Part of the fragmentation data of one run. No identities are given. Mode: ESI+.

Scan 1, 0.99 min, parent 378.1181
70.0660/98
72.0815/74
84.0814/116
86.0972/75
116.0710/65
129.1028/49
217.1371/68
232.9517/57
360.1078/119
378.1181/1000

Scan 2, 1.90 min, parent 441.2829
70.0658/140
72.0815/80
84.0815/192
86.0971/85
110.0718/79
116.0710/133
129.1024/81
309.2053/105
378.2519/152
441.2829/1000

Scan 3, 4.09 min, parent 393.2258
69.0705/184
81.0706/178
93.0705/134
95.0861/145
119.0858/140
173.1325/153
311.2006/150
339.2688/181
357.2802/189
393.2238/1000

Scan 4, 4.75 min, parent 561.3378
86.0972/48
112.0761/58
188.0704/59
275.7822/76
339.1783/142
458.8749/66
475.8940/59
543.3282/115
561.3408/1000

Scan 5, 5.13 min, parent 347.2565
81.0707/127
95.0864/154
157.1012/72
171.1174/66
191.0150/61
193.8698/79
309.2273/89
321.0798/76
329.2488/119
347.2560/1000

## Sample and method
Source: Homo sapiens
MS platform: Q Exactive
Extract: methanol-water (1:1)
Treatment: anti-inflammatory diet
Clinical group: rheumatoid arthritis
Material: feces
Method: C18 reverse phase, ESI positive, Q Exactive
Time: visit T1
Study: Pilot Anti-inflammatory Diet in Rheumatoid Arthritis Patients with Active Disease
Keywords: rheumatoid arthritis, diet
